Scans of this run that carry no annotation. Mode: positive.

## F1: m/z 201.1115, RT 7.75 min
101.139 | 4%
111.096 | 27%
129.099 | 98%
147.073 | 8%
155.038 | 5%
171.169 | 4%
183.086 | 100%

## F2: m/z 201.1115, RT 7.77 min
101.140 | 5%
111.101 | 28%
129.057 | 100%
147.108 | 7%
155.040 | 6%
169.079 | 3%
171.074 | 3%
183.137 | 100%

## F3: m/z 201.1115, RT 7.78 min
101.108 | 4%
111.089 | 27%
129.074 | 94%
147.140 | 7%
155.042 | 6%
169.115 | 4%
183.067 | 100%

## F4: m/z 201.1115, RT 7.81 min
101.105 | 3%
111.106 | 29%
129.068 | 95%
147.064 | 9%
155.041 | 5%
165.153 | 3%
169.055 | 3%
183.122 | 100%

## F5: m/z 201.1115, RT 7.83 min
101.110 | 4%
111.063 | 30%
129.058 | 93%
147.053 | 8%
154.999 | 5%
183.073 | 100%

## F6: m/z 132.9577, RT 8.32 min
87.112 | 27%
88.074 | 10%
88.988 | 100%
90.060 | 6%
101.041 | 68%
115.049 | 10%

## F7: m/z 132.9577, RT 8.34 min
86.119 | 25%
87.063 | 24%
88.046 | 8%
88.966 | 100%
90.111 | 5%
91.045 | 3%
97.070 | 3%
100.997 | 65%
105.089 | 15%
115.079 | 8%

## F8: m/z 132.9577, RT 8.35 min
86.100 | 20%
87.067 | 23%
88.067 | 10%
88.982 | 100%
90.024 | 4%
101.035 | 56%
105.117 | 17%
115.023 | 8%

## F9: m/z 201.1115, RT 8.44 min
111.080 | 26%
129.069 | 92%
147.052 | 6%
155.065 | 21%
157.101 | 4%
169.033 | 4%
171.029 | 8%
173.160 | 3%
183.092 | 100%

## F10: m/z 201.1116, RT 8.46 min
101.111 | 4%
111.083 | 25%
129.099 | 97%
147.098 | 6%
155.042 | 26%
157.001 | 3%
169.046 | 7%
170.999 | 8%
173.112 | 4%
183.063 | 100%

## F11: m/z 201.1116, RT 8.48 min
101.101 | 4%
111.088 | 31%
129.064 | 99%
147.090 | 8%
155.028 | 23%
169.104 | 5%
170.984 | 9%
173.128 | 4%
183.123 | 100%

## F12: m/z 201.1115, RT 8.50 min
101.111 | 4%
111.102 | 28%
129.062 | 92%
147.164 | 6%
155.028 | 22%
157.056 | 4%
169.040 | 5%
171.011 | 9%
173.086 | 4%
183.104 | 100%

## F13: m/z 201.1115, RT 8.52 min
101.099 | 5%
111.056 | 29%
129.035 | 97%
147.083 | 6%
154.990 | 21%
157.117 | 3%
169.001 | 6%
171.008 | 8%
173.130 | 5%
183.082 | 100%

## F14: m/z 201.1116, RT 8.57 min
111.133 | 29%
129.062 | 91%
147.082 | 6%
155.049 | 21%
169.073 | 5%
171.090 | 7%
173.130 | 3%
183.103 | 100%

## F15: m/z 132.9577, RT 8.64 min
86.086 | 21%
87.049 | 24%
87.998 | 9%
88.957 | 100%
90.060 | 5%
101.008 | 79%
105.109 | 18%
114.982 | 8%

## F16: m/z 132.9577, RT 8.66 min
87.094 | 19%
88.091 | 10%
89.026 | 100%
90.098 | 5%
101.037 | 71%
115.142 | 8%

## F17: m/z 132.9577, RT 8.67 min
87.107 | 21%
88.073 | 9%
89.009 | 100%
90.011 | 5%
101.035 | 71%
105.091 | 19%
115.045 | 5%

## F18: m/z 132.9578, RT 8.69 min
86.112 | 22%
87.079 | 22%
88.068 | 8%
88.989 | 100%
90.027 | 6%
91.041 | 3%
97.119 | 4%
101.028 | 78%
105.053 | 20%
115.063 | 8%

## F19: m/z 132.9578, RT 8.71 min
86.092 | 24%
88.065 | 8%
88.968 | 100%
90.124 | 4%
101.033 | 67%
105.069 | 17%
115.089 | 8%

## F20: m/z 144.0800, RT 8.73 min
84.108 | 35%
98.076 | 53%
99.107 | 8%
99.994 | 6%
101.086 | 11%
111.121 | 7%
112.128 | 100%
113.056 | 4%
114.052 | 4%
115.071 | 7%
116.132 | 31%
117.097 | 25%
126.065 | 48%
127.109 | 58%

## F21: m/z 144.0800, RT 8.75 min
84.064 | 39%
85.044 | 19%
88.122 | 12%
98.118 | 57%
99.120 | 10%
100.003 | 16%
101.004 | 18%
102.026 | 12%
111.146 | 18%
112.140 | 100%
113.037 | 3%
113.913 | 3%
114.973 | 4%
116.133 | 42%
117.131 | 68%
126.095 | 72%
127.075 | 100%
128.030 | 11%
130.080 | 6%

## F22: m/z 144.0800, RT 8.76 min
66.088 | 3%
81.107 | 7%
85.038 | 7%
98.101 | 36%
99.017 | 28%
100.022 | 8%
102.079 | 9%
111.145 | 12%
112.078 | 85%
115.054 | 5%
117.139 | 70%
118.119 | 7%
127.063 | 100%
127.840 | 10%

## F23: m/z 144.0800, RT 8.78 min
98.125 | 38%
111.974 | 22%
117.086 | 67%
127.068 | 100%

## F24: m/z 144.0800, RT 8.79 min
58.011 | 4%
85.092 | 10%
99.097 | 100%
100.975 | 21%
109.132 | 3%
126.120 | 49%
130.156 | 15%

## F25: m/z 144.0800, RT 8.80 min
98.084 | 25%
99.083 | 13%
101.078 | 10%
112.084 | 28%
125.933 | 15%
127.089 | 100%

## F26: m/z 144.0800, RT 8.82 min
99.123 | 40%
100.020 | 7%
101.084 | 3%
126.114 | 24%
127.136 | 100%

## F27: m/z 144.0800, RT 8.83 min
101.128 | 5%
112.076 | 100%
113.144 | 8%
114.873 | 4%
116.061 | 9%
117.108 | 67%
118.096 | 8%
126.054 | 25%

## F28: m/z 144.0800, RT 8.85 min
84.095 | 13%
101.104 | 11%
102.113 | 3%
126.116 | 3%
127.052 | 100%
128.979 | 5%

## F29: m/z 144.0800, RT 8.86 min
85.041 | 3%
101.023 | 11%
102.069 | 5%
112.127 | 39%
117.115 | 51%
126.141 | 21%
127.168 | 100%

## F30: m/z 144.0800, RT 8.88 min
86.104 | 3%
88.055 | 3%
99.130 | 24%
112.152 | 20%
117.144 | 22%
126.100 | 5%
127.165 | 100%

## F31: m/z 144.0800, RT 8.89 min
56.944 | 4%
58.021 | 12%
84.115 | 78%
85.119 | 27%
99.134 | 100%
101.049 | 25%
103.047 | 6%
109.099 | 16%
126.126 | 70%

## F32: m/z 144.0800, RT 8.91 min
99.088 | 32%
100.077 | 4%
101.119 | 11%
102.095 | 4%
109.151 | 4%
112.118 | 36%
116.142 | 5%
117.147 | 25%
121.122 | 3%
122.091 | 7%
127.072 | 100%

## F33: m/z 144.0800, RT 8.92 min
99.136 | 33%
101.009 | 6%
102.998 | 3%
112.072 | 27%
113.075 | 7%
117.146 | 8%
127.047 | 100%

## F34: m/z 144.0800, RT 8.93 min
99.060 | 24%
109.148 | 6%
127.067 | 100%

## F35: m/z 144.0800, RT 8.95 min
88.011 | 4%
99.073 | 23%
101.073 | 6%
102.128 | 4%
112.151 | 32%
126.144 | 15%
127.041 | 100%

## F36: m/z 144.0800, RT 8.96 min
84.118 | 14%
85.041 | 6%
97.116 | 3%
99.067 | 34%
101.042 | 12%
109.135 | 3%
111.063 | 6%
112.070 | 48%
117.135 | 15%
126.126 | 21%
127.020 | 100%

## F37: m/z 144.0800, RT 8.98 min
85.112 | 5%
88.083 | 5%
101.069 | 6%
102.056 | 3%
112.102 | 36%
126.143 | 11%
127.075 | 100%

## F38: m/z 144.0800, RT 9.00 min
85.069 | 6%
99.050 | 27%
101.068 | 5%
102.113 | 3%
112.101 | 34%
126.037 | 13%
127.037 | 100%

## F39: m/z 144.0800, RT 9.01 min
85.069 | 4%
98.094 | 24%
99.047 | 34%
101.067 | 7%
102.020 | 5%
109.136 | 4%
112.077 | 44%
116.089 | 9%
117.030 | 7%
126.036 | 12%
127.038 | 100%

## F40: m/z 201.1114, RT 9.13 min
101.090 | 4%
111.088 | 29%
129.109 | 86%
155.129 | 6%
169.074 | 6%
171.045 | 3%
173.151 | 4%
183.091 | 100%

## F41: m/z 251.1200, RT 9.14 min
191.050 | 7%
204.985 | 11%
206.120 | 3%
207.116 | 6%
218.992 | 20%
222.958 | 100%
233.103 | 11%

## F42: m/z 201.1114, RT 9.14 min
111.096 | 30%
129.077 | 85%
147.066 | 6%
155.101 | 7%
157.076 | 3%
169.040 | 8%
171.009 | 4%
173.078 | 5%
183.105 | 100%

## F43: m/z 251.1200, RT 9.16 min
191.003 | 5%
204.983 | 10%
207.140 | 5%
209.083 | 3%
218.997 | 22%
223.015 | 100%
233.199 | 12%

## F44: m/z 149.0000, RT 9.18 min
107.139 | 10%
117.019 | 33%
121.006 | 100%
131.038 | 5%

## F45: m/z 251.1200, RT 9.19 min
191.122 | 6%
205.049 | 7%
207.005 | 4%
209.115 | 4%
218.979 | 21%
223.036 | 100%
233.189 | 13%

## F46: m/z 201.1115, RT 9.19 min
111.098 | 25%
129.049 | 80%
147.095 | 6%
155.032 | 6%
157.022 | 3%
169.060 | 7%
170.981 | 4%
173.077 | 4%
183.092 | 100%

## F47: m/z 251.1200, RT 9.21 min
190.937 | 5%
205.013 | 10%
207.013 | 6%
209.094 | 4%
218.969 | 19%
223.006 | 100%
233.076 | 12%

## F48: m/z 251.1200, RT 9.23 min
191.032 | 5%
205.074 | 10%
207.082 | 6%
209.012 | 5%
218.988 | 21%
223.017 | 100%
233.105 | 11%

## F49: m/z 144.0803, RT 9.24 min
85.074 | 5%
98.116 | 25%
99.111 | 21%
101.073 | 17%
102.139 | 7%
113.067 | 11%
115.023 | 9%
117.122 | 9%
126.097 | 19%
127.088 | 100%

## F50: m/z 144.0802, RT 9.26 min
84.070 | 30%
85.062 | 9%
98.094 | 48%
100.094 | 8%
101.004 | 28%
102.112 | 11%
103.049 | 3%
111.116 | 8%
112.138 | 93%
113.088 | 13%
115.062 | 13%
116.065 | 21%
117.132 | 7%
126.093 | 34%
127.027 | 100%
128.012 | 5%

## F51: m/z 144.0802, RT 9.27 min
84.091 | 24%
85.014 | 6%
98.094 | 25%
99.068 | 28%
100.042 | 6%
100.989 | 25%
102.074 | 4%
103.015 | 4%
112.028 | 70%
113.059 | 3%
115.014 | 12%
116.084 | 12%
117.114 | 3%
126.073 | 21%
127.026 | 100%

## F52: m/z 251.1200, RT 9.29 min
147.173 | 6%
190.984 | 4%
205.001 | 16%
207.036 | 6%
209.029 | 4%
218.999 | 19%
223.024 | 100%
233.135 | 12%
237.063 | 3%

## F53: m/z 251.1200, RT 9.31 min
147.081 | 5%
191.072 | 5%
205.013 | 13%
207.038 | 6%
209.088 | 4%
219.003 | 16%
223.031 | 100%
233.102 | 12%

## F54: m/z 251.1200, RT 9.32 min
147.078 | 3%
191.043 | 4%
205.015 | 15%
207.037 | 7%
209.023 | 5%
219.068 | 22%
222.985 | 100%
233.144 | 14%

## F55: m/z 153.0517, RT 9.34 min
107.133 | 14%
109.124 | 13%
121.038 | 100%
123.132 | 3%
125.166 | 40%
135.053 | 78%
136.158 | 4%
139.111 | 12%

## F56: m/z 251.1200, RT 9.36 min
147.065 | 4%
191.040 | 5%
204.975 | 12%
207.050 | 7%
209.122 | 3%
219.021 | 17%
223.047 | 100%
233.110 | 9%

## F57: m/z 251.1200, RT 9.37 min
147.024 | 4%
190.986 | 6%
204.987 | 11%
207.034 | 8%
208.969 | 4%
218.975 | 16%
222.971 | 100%
233.091 | 10%

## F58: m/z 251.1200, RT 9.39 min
191.009 | 5%
204.981 | 10%
207.059 | 7%
208.890 | 4%
218.999 | 16%
222.984 | 100%
233.085 | 9%

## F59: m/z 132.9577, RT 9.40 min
86.117 | 10%
88.066 | 6%
88.944 | 100%
90.049 | 3%
101.023 | 58%
105.131 | 12%
115.076 | 4%

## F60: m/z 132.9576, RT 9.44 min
87.092 | 13%
88.063 | 7%
88.990 | 100%
90.004 | 4%
101.070 | 61%
105.080 | 16%
115.042 | 5%

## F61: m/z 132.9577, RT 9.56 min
86.085 | 4%
87.042 | 5%
88.013 | 100%
88.940 | 36%
101.026 | 27%
105.099 | 8%

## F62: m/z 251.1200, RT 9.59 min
190.960 | 4%
205.016 | 6%
207.009 | 5%
209.047 | 4%
218.995 | 15%
223.027 | 100%
233.116 | 10%

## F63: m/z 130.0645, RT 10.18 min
84.109 | 100%
86.055 | 11%
87.018 | 23%
88.103 | 15%
99.102 | 4%
102.122 | 30%
113.121 | 19%

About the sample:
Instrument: LTQ Orbitrap Velos (Thermo Scientific)
Study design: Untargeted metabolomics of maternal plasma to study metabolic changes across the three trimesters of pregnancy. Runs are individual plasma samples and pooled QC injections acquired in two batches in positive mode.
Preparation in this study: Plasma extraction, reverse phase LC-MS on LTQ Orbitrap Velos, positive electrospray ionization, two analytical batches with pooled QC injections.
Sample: run type: pooled QC
Title: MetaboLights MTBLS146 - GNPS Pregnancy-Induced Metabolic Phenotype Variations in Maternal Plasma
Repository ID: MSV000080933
